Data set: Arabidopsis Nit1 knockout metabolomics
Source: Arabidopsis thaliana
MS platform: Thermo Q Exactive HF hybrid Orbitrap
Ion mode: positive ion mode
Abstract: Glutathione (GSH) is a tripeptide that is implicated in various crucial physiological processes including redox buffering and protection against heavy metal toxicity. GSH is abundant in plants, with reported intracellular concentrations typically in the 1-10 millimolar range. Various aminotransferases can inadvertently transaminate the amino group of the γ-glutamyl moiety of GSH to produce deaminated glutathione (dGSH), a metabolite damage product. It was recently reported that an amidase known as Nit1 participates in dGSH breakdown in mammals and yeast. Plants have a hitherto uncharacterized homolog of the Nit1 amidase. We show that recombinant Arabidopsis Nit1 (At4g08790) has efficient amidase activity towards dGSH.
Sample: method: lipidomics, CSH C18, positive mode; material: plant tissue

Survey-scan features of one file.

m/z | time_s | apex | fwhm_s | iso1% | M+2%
484.452 | 323 | 1.1e6 | 4 | 38 | -
214.074 | 323 | 5.3e5 | 5 | - | -
740.548 | 324 | 1.6e6 | 3 | 47 | -
629.567 | 324 | 5.2e6 | 4 | 51 | 11
810.609 | 324 | 2.2e6 | 3 | 46 | -
815.566 | 324 | 1.7e6 | 5 | 56 | 20
131.163 | 324 | 1.5e6 | 6 | - | -
669.559 | 324 | 1.5e6 | 3 | 48 | 19
665.607 | 324 | 1.1e6 | 7 | 36 | -
692.637 | 324 | 9.0e5 | 3 | 44 | -
423.399 | 324 | 8.0e5 | 3 | 32 | -
567.420 | 324 | 7.4e5 | 3 | 44 | -
512.483 | 324 | 6.7e5 | 3 | 33 | -
522.598 | 325 | 3.3e6 | 3 | 42 | -
660.558 | 325 | 3.2e6 | 3 | 44 | 10
615.499 | 325 | 2.7e6 | 3 | 46 | 10
538.520 | 325 | 1.4e6 | 3 | 31 | -
659.536 | 325 | 1.1e6 | 3 | - | -
653.455 | 325 | 8.9e5 | 2 | 48 | -
158.128 | 325 | 7.0e5 | 3 | - | -
335.259 | 325 | 5.5e5 | 3 | - | -
597.489 | 325 | 6.8e5 | 3 | 55 | -
788.626 | 326 | 4.6e6 | 3 | 50 | 14
626.573 | 326 | 9.3e5 | 3 | - | -
506.421 | 326 | 6.4e5 | 3 | - | -
190.149 | 326 | 4.3e6 | 3 | - | -
190.394 | 326 | 3.1e6 | 3 | - | -
489.394 | 326 | 3.0e6 | 3 | 27 | -
577.520 | 326 | 2.7e6 | 3 | 36 | -
773.532 | 326 | 2.5e6 | 3 | 32 | -
190.399 | 326 | 1.9e6 | 3 | - | -
184.074 | 326 | 1.6e6 | 3 | - | -
595.528 | 326 | 9.3e5 | 3 | 22 | -
815.641 | 326 | 8.4e5 | 5 | - | -
718.538 | 326 | 6.1e5 | 3 | - | -
678.546 | 326 | 6.0e5 | 2 | - | -
543.493 | 326 | 5.7e5 | 3 | - | -
746.596 | 326 | 5.5e5 | 2 | - | -
684.558 | 326 | 5.5e5 | 2 | - | -
339.290 | 328 | 5.2e6 | 3 | 24 | -
593.514 | 328 | 3.7e6 | 3 | 34 | -
311.258 | 328 | 2.5e6 | 3 | 20 | -
800.623 | 328 | 2.2e6 | 5 | 53 | -
193.145 | 328 | 1.1e6 | 3 | - | -
193.151 | 328 | 6.9e5 | 3 | - | -
755.567 | 328 | 6.1e5 | 3 | - | -
263.237 | 328 | 5.9e5 | 3 | - | -
193.396 | 328 | 5.5e5 | 3 | - | -
508.546 | 328 | 6.5e5 | 3 | - | -
610.541 | 328 | 5.7e5 | 3 | - | -
780.559 | 329 | 9.9e5 | 4 | - | -
793.523 | 329 | 9.6e5 | 4 | 44 | -
512.483 | 330 | 3.5e6 | 3 | 40 | 8
756.555 | 330 | 1.8e6 | 4 | 31 | -
814.603 | 330 | 1.5e6 | 3 | 43 | -
854.592 | 330 | 1.1e6 | 4 | 41 | -
477.446 | 330 | 7.8e5 | 3 | 50 | -
748.661 | 330 | 6.3e5 | 3 | 70 | -
214.101 | 330 | 1.5e6 | 6 | - | -
556.531 | 331 | 3.8e6 | 4 | 38 | 7
578.512 | 331 | 6.2e5 | 3 | - | -
366.264 | 332 | 1.3e6 | 38 | - | -
619.530 | 332 | 8.1e5 | 4 | - | -
478.390 | 332 | 6.1e5 | 7 | 34 | -
594.510 | 332 | 2.0e6 | 3 | 39 | 11
141.001 | 332 | 4.3e6 | 49 | - | -
929.505 | 333 | 2.1e6 | 4 | 73 | 39
214.106 | 333 | 5.8e5 | 9 | - | -
160.023 | 333 | 5.5e5 | 13 | - | -
552.433 | 333 | 1.7e6 | 4 | 56 | 18
810.625 | 333 | 1.7e6 | 2 | 48 | -
840.657 | 333 | 9.6e5 | 3 | 54 | -
886.557 | 333 | 8.8e5 | 6 | - | -
723.522 | 334 | 7.3e5 | 3 | 35 | -
209.081 | 334 | 5.4e5 | 4 | - | -
184.074 | 335 | 5.7e5 | 4 | - | -
490.426 | 335 | 5.2e5 | 4 | - | -
797.592 | 335 | 1.8e6 | 4 | 93 | -
809.085 | 335 | 1.7e6 | 3 | 19 | -
876.572 | 335 | 7.9e5 | 3 | - | -
196.647 | 335 | 4.6e6 | 4 | 12 | -
196.898 | 335 | 2.2e6 | 4 | - | -
196.903 | 335 | 1.4e6 | 4 | - | -
816.576 | 336 | 4.9e6 | 4 | 55 | 18
196.653 | 336 | 3.0e6 | 4 | 12 | -
341.305 | 336 | 1.1e6 | 3 | 11 | -
603.535 | 336 | 6.1e5 | 3 | - | -
680.599 | 337 | 1.6e6 | 14 | 47 | -
350.255 | 337 | 8.7e5 | 42 | - | -
838.558 | 337 | 5.7e5 | 6 | - | -
902.649 | 338 | 2.0e6 | 4 | 59 | 18
740.519 | 338 | 1.1e6 | 4 | 50 | -
834.600 | 338 | 7.9e5 | 4 | - | -
214.102 | 338 | 1.2e6 | 10 | - | -
998.290 | 339 | 7.3e5 | 3 | 94 | 93
188.055 | 339 | 6.1e5 | 17 | - | -
834.221 | 339 | 5.7e5 | 4 | 79 | -
611.556 | 339 | 3.7e6 | 7 | 49 | 15
805.612 | 339 | 1.9e6 | 5 | 57 | 17
619.530 | 339 | 1.5e6 | 3 | 49 | 12
